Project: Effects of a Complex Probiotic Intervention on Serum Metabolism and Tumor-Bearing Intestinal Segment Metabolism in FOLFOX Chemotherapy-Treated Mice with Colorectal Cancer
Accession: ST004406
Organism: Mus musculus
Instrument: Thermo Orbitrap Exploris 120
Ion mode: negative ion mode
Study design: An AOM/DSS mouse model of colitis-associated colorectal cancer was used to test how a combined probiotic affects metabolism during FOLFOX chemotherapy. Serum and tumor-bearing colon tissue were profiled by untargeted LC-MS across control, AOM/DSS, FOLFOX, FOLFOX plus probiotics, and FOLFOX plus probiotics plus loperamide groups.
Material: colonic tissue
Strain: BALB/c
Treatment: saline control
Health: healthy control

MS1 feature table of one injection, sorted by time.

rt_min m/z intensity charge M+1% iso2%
0.21 649.122 1.5e6 - - -
0.22 563.279 1.7e6 1 37 -
0.22 473.281 1.7e6 1 34 -
0.22 204.980 1.6e6 - - -
0.22 216.055 1.4e6 - - -
0.22 337.037 1.3e6 - - -
0.22 215.001 1.2e6 - - -
0.22 117.020 1.2e6 - - -
0.22 321.209 1.2e6 - - -
0.22 349.001 9.3e5 - - -
0.22 230.996 8.5e5 - - -
0.22 377.068 6.9e5 - - -
0.22 248.972 4.5e5 - - -
0.22 249.957 4.4e5 - - -
0.23 425.255 1.4e6 - - -
0.23 509.328 3.8e5 - - -
0.24 323.167 1.1e6 - - -
0.24 252.072 1.0e6 - - -
0.24 245.048 5.8e5 - - -
0.25 224.026 1.9e6 - - -
0.25 225.024 1.4e6 - - -
0.25 241.055 1.2e6 - - -
0.25 101.980 1.2e6 - - -
0.25 119.016 8.3e5 - - -
0.25 483.313 6.6e5 - - -
0.26 233.011 1.8e6 - - -
0.26 155.020 1.7e6 - - -
0.26 373.043 8.0e5 - - -
0.28 137.986 6.0e5 - - -
0.31 82.954 1.9e6 - - -
0.31 155.071 1.0e6 - - -
0.32 311.294 1.6e6 - - -
0.32 738.508 1.5e6 - - -
0.32 293.247 1.1e6 - - -
0.33 365.205 1.4e6 - - -
0.33 296.266 1.3e6 - - -
0.33 409.234 1.2e6 - - -
0.33 367.239 1.1e6 - - -
0.34 697.457 1.6e6 - - -
0.34 224.066 8.4e5 - - -
0.34 191.054 6.4e5 - - -
0.35 303.280 1.5e6 - - -
0.35 70.388 1.3e6 - - -
0.35 251.028 1.1e6 - - -
0.35 169.040 8.3e5 - - -
0.35 258.241 7.2e5 - - -
0.36 70.612 1.8e6 - - -
0.36 297.152 1.4e6 - - -
0.36 695.441 1.4e6 - - -
0.37 98.024 9.9e5 - - -
0.39 373.273 1.7e6 - - -
0.39 133.991 1.6e6 - - -
0.39 483.439 1.6e6 - - -
0.39 432.250 1.5e6 - - -
0.39 496.289 1.5e6 - - -
0.39 162.055 1.5e6 - - -
0.39 442.242 1.4e6 - - -
0.39 225.185 1.0e6 - - -
0.39 239.200 9.4e5 - - -
0.39 203.045 9.3e5 - - -
0.39 156.004 7.8e5 - - -
0.39 474.259 6.9e5 - - -
0.40 421.257 1.6e6 - - -
0.40 323.258 1.6e6 - - -
0.40 373.258 1.5e6 - - -
0.40 199.169 1.1e6 - - -
0.40 86.024 1.1e6 - - -
0.40 399.273 1.1e6 - - -
0.40 123.975 9.9e5 - - -
0.40 100.003 7.9e5 - - -
0.40 200.049 5.0e5 - - -
0.41 309.169 1.8e6 - - -
0.41 248.055 1.2e6 - - -
0.41 163.039 1.0e6 - - -
0.41 774.537 9.4e5 - - -
0.41 401.232 7.6e5 - - -
0.42 525.268 1.5e6 - - -
0.42 492.233 1.4e6 - - -
0.42 598.294 9.5e5 - - -
0.42 130.087 4.0e5 - - -
0.43 429.248 1.8e6 - - -
0.43 533.273 1.6e6 - - -
0.43 487.289 1.5e6 - - -
0.43 208.985 1.4e6 - - -
0.43 269.211 1.3e6 - - -
0.43 461.273 1.1e6 - - -
0.43 453.247 1.0e6 - - -
0.43 85.029 7.0e5 - - -
0.43 505.278 6.6e5 - - -
0.43 398.217 5.8e5 - - -
0.43 365.266 5.7e5 - - -
0.44 115.003 1.6e6 - - -
0.44 269.943 1.3e6 - - -
0.44 379.224 1.0e6 - - -
0.44 73.029 1.0e6 - - -
0.44 221.081 8.0e5 - - -
0.44 422.216 7.8e5 - - -
0.44 423.219 7.0e5 - - -
0.44 386.237 6.7e5 - - -
0.44 404.183 5.7e5 - - -
0.44 427.250 5.4e5 - - -
0.44 366.344 3.3e5 - - -
0.45 359.045 1.7e6 - - -
0.45 121.040 1.5e6 - - -
0.45 401.104 1.3e6 - - -
0.45 641.328 1.3e6 - - -
0.45 311.221 1.0e6 - - -
0.45 243.195 9.1e5 - - -
0.45 423.249 8.0e5 - - -
0.45 400.221 6.1e5 - - -
0.45 387.213 6.0e5 - - -
0.45 134.894 5.4e5 - - -
0.45 155.107 5.3e5 - - -
0.45 178.843 5.1e5 - - -
0.45 180.841 5.0e5 - - -
0.45 269.961 4.8e5 - - -
0.45 376.220 4.7e5 - - -
0.45 380.252 4.5e5 - - -
0.45 211.133 3.5e5 - - -
0.45 441.266 2.9e5 - - -
0.46 115.039 1.6e6 - - -
0.46 213.149 1.5e6 - - -
0.46 437.303 1.3e6 - - -
0.46 401.208 1.0e6 - - -
0.46 207.952 1.0e6 - - -
0.46 353.209 8.4e5 - - -
0.46 267.195 7.9e5 - - -
0.46 265.180 7.3e5 - - -
0.46 378.236 6.6e5 - - -
0.46 162.939 6.4e5 - - -
0.46 173.118 6.2e5 - - -
0.46 483.271 2.6e5 - - -
0.47 71.014 1.5e6 - - -
0.47 129.092 1.4e6 - - -
0.47 215.164 1.1e6 - - -
0.47 360.253 8.5e5 - - -
0.47 313.237 7.1e5 - - -
0.47 199.133 6.8e5 - - -
0.47 101.060 4.3e5 - - -
0.47 172.957 3.9e5 - - -
0.47 425.208 3.9e5 - - -
0.47 142.025 3.8e5 - - -
0.47 154.947 3.0e5 - - -
0.47 239.059 2.9e5 - - -
0.47 223.027 2.7e5 - - -
0.47 141.091 2.1e5 - - -
0.47 137.024 1.8e5 - - -
0.49 148.040 1.4e6 - - -
0.49 395.255 4.1e5 - - -
0.49 257.211 2.3e5 - - -
0.49 219.174 2.2e5 - - -
0.50 135.029 1.1e6 - - -
0.50 623.281 6.3e5 - - -
0.50 515.224 6.2e5 - - -
0.50 381.239 5.9e5 - - -
0.50 251.999 5.7e5 - - -
0.50 83.025 5.1e5 - - -
0.50 406.114 4.2e5 - - -
0.50 88.040 3.8e5 - - -
0.50 273.980 3.3e5 - - -
0.50 729.914 2.8e5 - - -
0.50 646.937 2.7e5 - - -
0.50 142.981 2.4e5 - - -
0.51 257.027 1.8e6 - - -
0.51 210.985 1.6e6 - - -
0.51 840.954 1.5e6 - - -
0.51 644.936 1.4e6 - - -
0.51 118.022 1.2e6 - - -
0.51 177.040 1.2e6 - - -
0.51 856.929 1.0e6 - - -
0.51 273.001 9.5e5 - - -
0.51 262.983 8.9e5 - - -
0.51 541.226 8.1e5 - - -
0.51 824.981 7.8e5 - - -
0.51 818.972 7.7e5 - - -
0.51 343.991 6.4e5 - - -
0.51 562.933 6.1e5 - - -
0.51 546.960 5.9e5 - - -
0.51 330.996 5.5e5 - - -
0.51 214.995 5.3e5 - - -
0.51 239.016 5.2e5 - - -
0.51 226.959 4.9e5 - - -
0.51 254.990 4.7e5 - - -
0.51 309.986 4.3e5 - - -
0.51 278.957 4.0e5 - - -
0.51 271.006 3.7e5 - - -
0.51 438.951 3.3e5 - - -
0.51 498.972 3.2e5 - - -
0.51 334.968 3.0e5 - - -
0.51 181.011 2.8e5 - - -
0.51 194.990 2.7e5 - - -
0.51 196.985 2.2e5 - - -
0.51 956.548 2.0e5 - - -
0.52 199.022 1.6e6 - - -
0.52 217.970 5.7e5 - - -
0.52 485.972 5.4e5 - - -
0.52 381.263 5.1e5 - - -
0.52 713.940 3.7e5 - - -
0.52 312.253 3.3e5 - - -
0.52 517.920 2.9e5 - - -
